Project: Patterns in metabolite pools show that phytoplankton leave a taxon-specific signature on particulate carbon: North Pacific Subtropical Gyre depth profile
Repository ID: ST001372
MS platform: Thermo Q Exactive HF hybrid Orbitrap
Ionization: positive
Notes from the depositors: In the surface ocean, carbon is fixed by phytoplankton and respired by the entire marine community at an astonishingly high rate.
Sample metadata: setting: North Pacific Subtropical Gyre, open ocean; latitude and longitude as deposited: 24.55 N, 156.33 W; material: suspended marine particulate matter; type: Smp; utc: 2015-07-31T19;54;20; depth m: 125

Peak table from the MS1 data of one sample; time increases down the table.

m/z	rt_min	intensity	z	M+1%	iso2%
298.615	5.01	5.9e4	-	-	-
352.233	5.01	3.2e4	-	-	-
232.191	5.01	3.2e4	-	-	-
362.689	5.01	2.9e4	-	-	-
537.253	5.02	2.4e5	1	23	-
515.271	5.02	1.6e5	1	26	-
560.329	5.02	1.1e5	1	29	-
368.161	5.02	5.1e4	-	-	-
386.240	5.02	2.8e4	-	-	-
111.045	5.02	9.1e4	-	-	-
214.115	5.02	2.7e4	-	-	-
396.706	5.03	5.9e4	2	42	-
708.837	5.04	5.0e4	2	74	-
183.989	5.04	2.8e4	-	-	-
216.096	5.04	6.1e4	-	-	-
428.250	5.04	3.6e4	-	-	-
223.138	5.04	3.5e4	-	-	-
99.014	5.05	2.6e4	-	-	-
268.086	5.06	4.1e4	-	-	-
284.058	5.06	3.3e4	-	-	-
382.208	5.06	3.1e4	-	-	-
221.060	5.06	2.7e4	-	-	-
309.228	5.06	1.2e5	1	15	-
303.884	5.06	5.9e4	-	-	-
155.060	5.06	4.8e4	-	-	-
275.889	5.06	3.8e4	-	-	-
316.692	5.06	3.6e4	-	-	-
141.984	5.06	3.1e4	-	-	-
494.261	5.06	3.0e4	-	-	-
376.197	5.08	4.0e4	-	-	-
438.751	5.09	1.9e5	2	41	-
213.146	5.09	7.2e4	-	-	-
354.285	5.09	2.6e4	-	-	-
197.173	5.09	2.6e4	-	-	-
191.164	5.10	1.7e5	1	11	-
331.209	5.10	8.8e4	1	20	-
111.117	5.10	5.3e4	-	-	-
478.229	5.10	4.3e4	-	-	-
373.150	5.10	2.6e4	-	-	-
734.401	5.10	6.6e4	2	77	-
443.192	5.10	6.1e4	1	24	-
461.202	5.10	4.0e4	-	-	-
385.150	5.10	3.8e4	-	-	-
214.064	5.10	2.9e4	-	-	-
506.261	5.11	5.1e4	1	31	-
245.139	5.12	8.8e4	-	-	-
227.128	5.12	4.2e4	-	-	-
285.131	5.12	3.4e4	-	-	-
436.255	5.12	2.7e4	-	-	-
195.082	5.12	9.6e4	1	10	-
332.171	5.12	8.1e4	-	-	-
425.891	5.12	5.7e4	3	57	-
428.732	5.12	2.9e4	-	-	-
141.984	5.13	3.2e4	-	-	-
527.812	5.14	3.0e4	2	55	-
559.784	5.15	2.8e4	2	74	-
200.991	5.15	2.6e4	-	-	-
303.884	5.16	2.7e5	-	-	-
170.470	5.16	1.5e5	-	-	-
275.889	5.16	1.2e5	-	-	-
270.910	5.16	1.1e5	-	-	-
266.884	5.16	7.5e4	-	-	-
596.623	5.16	7.0e4	3	89	-
141.984	5.16	5.1e4	-	-	-
287.397	5.16	4.2e4	-	-	-
111.522	5.16	2.8e4	-	-	-
371.132	5.17	9.6e4	1	15	-
505.227	5.17	6.2e4	-	-	-
366.176	5.17	5.7e4	-	-	-
318.182	5.17	4.3e4	-	-	-
480.601	5.17	4.1e4	3	62	-
440.574	5.17	3.6e4	3	55	-
500.271	5.17	3.2e4	-	-	-
394.208	5.17	3.5e4	-	-	-
393.266	5.20	1.5e5	2	43	-
585.331	5.20	1.1e5	2	61	-
218.212	5.21	2.7e4	-	-	-
217.180	5.21	3.2e4	-	-	-
99.014	5.23	2.5e4	-	-	-
156.991	5.23	3.0e5	-	-	-
141.984	5.24	8.9e4	-	-	-
325.348	5.24	3.7e4	-	-	-
345.861	5.24	3.2e4	-	-	-
269.913	5.24	3.0e4	-	-	-
303.884	5.25	2.7e5	-	-	-
112.018	5.25	2.0e5	-	-	-
90.526	5.25	1.9e5	-	-	-
170.470	5.25	1.7e5	-	-	-
270.910	5.25	1.3e5	-	-	-
158.986	5.25	1.1e5	-	-	-
266.884	5.25	9.3e4	-	-	-
287.397	5.25	6.0e4	-	-	-
149.956	5.25	4.9e4	-	-	-
165.068	5.25	4.0e4	-	-	-
111.522	5.25	4.0e4	-	-	-
132.531	5.25	3.7e4	-	-	-
190.983	5.25	3.0e4	-	-	-
174.957	5.25	3.0e4	-	-	-
113.017	5.25	3.0e4	-	-	-
172.996	5.25	2.7e4	-	-	-
448.717	5.26	9.8e4	2	44	-
718.839	5.27	3.4e4	2	82	-
195.123	5.27	1.3e5	-	-	-
141.047	5.27	1.3e5	-	-	-
111.044	5.27	9.2e4	-	-	-
113.024	5.27	8.7e4	-	-	-
99.045	5.27	7.4e4	-	-	-
110.061	5.27	6.0e4	-	-	-
126.055	5.27	5.0e4	-	-	-
96.045	5.27	4.8e4	-	-	-
184.986	5.27	4.7e4	-	-	-
153.033	5.27	4.6e4	-	-	-
187.133	5.27	3.0e4	-	-	-
170.470	5.28	1.8e5	-	-	-
287.233	5.29	3.2e4	-	-	-
433.249	5.29	4.8e4	-	-	-
184.133	5.29	3.3e4	-	-	-
464.250	5.30	9.2e4	1	24	-
535.240	5.30	7.2e4	-	-	-
598.308	5.30	3.7e4	-	-	-
436.218	5.30	3.7e4	-	-	-
494.260	5.31	4.1e4	-	-	-
656.350	5.31	1.5e5	2	63	-
401.181	5.31	1.2e5	1	22	-
137.988	5.31	1.1e5	-	-	-
228.933	5.31	6.2e4	-	-	-
494.812	5.31	4.6e4	-	-	-
181.015	5.31	4.5e4	-	-	-
215.983	5.31	2.6e4	-	-	-
156.991	5.32	3.0e5	-	-	-
139.988	5.32	2.7e5	-	-	-
128.951	5.32	2.2e5	-	-	-
275.889	5.32	1.5e5	-	-	-
111.985	5.32	7.7e4	-	-	-
141.984	5.32	7.3e4	-	-	-
480.281	5.32	4.9e4	1	24	-
472.276	5.32	3.8e4	-	-	-
431.192	5.32	3.6e4	-	-	-
441.174	5.32	3.4e4	-	-	-
260.001	5.32	3.2e4	-	-	-
417.212	5.32	3.0e4	-	-	-
167.982	5.32	2.6e4	-	-	-
150.085	5.33	1.5e5	-	-	-
383.220	5.33	3.8e4	2	48	-
233.079	5.34	2.4e5	1	12	-
149.060	5.34	1.9e5	1	11	-
217.105	5.34	9.0e4	1	12	-
169.998	5.34	4.2e4	-	-	-
197.993	5.34	3.6e4	-	-	-
126.006	5.34	3.1e4	-	-	-
105.034	5.34	2.8e4	-	-	-
172.997	5.34	2.6e4	-	-	-
211.097	5.35	4.7e4	-	-	-
404.228	5.38	3.3e4	-	-	-
341.160	5.38	2.7e4	-	-	-
401.756	5.39	4.5e4	2	37	-
501.195	5.40	3.1e4	-	-	-
463.230	5.40	2.9e4	-	-	-
157.123	5.40	2.8e4	-	-	-
151.092	5.40	1.5e5	1	8	-
143.040	5.40	1.5e5	-	-	-
139.112	5.40	4.3e4	-	-	-
111.021	5.42	1.9e5	-	-	-
373.234	5.42	3.1e4	-	-	-
318.182	5.42	2.8e4	-	-	-
99.014	5.42	2.5e4	-	-	-
630.969	5.42	2.5e4	3	92	-
281.175	5.44	4.8e4	-	-	-
816.381	5.44	1.4e5	2	78	-
274.202	5.44	2.6e4	-	-	-
486.890	5.45	7.0e4	3	77	-
146.060	5.45	3.6e4	-	-	-
99.014	5.46	2.5e4	-	-	-
502.279	5.46	2.7e4	-	-	-
473.200	5.48	4.6e4	1	23	-
599.838	5.48	4.4e4	2	61	-
468.245	5.48	2.7e4	-	-	-
214.116	5.50	2.6e4	-	-	-
136.022	5.50	7.5e4	-	-	-
641.298	5.50	3.2e4	1	34	-
663.868	5.51	1.2e5	2	65	-
406.244	5.51	6.2e4	-	-	-
343.176	5.51	3.9e4	-	-	-
253.203	5.51	2.6e4	-	-	-
383.168	5.51	2.5e4	-	-	-
524.271	5.52	5.0e4	1	26	-
552.303	5.53	1.1e5	1	27	-
489.234	5.53	9.7e4	1	29	-
400.241	5.54	1.7e5	3	67	-
430.754	5.55	3.9e4	2	50	-
517.228	5.55	3.6e4	-	-	-
507.245	5.55	3.4e4	-	-	-
529.227	5.55	3.0e4	-	-	-
213.149	5.55	2.8e4	-	-	-
540.303	5.56	9.0e4	1	31	-
477.234	5.56	6.6e4	1	29	-
195.123	5.56	3.5e5	-	-	-
109.029	5.56	2.2e5	-	-	-
111.044	5.56	2.0e5	-	-	-
113.024	5.56	6.2e4	-	-	-
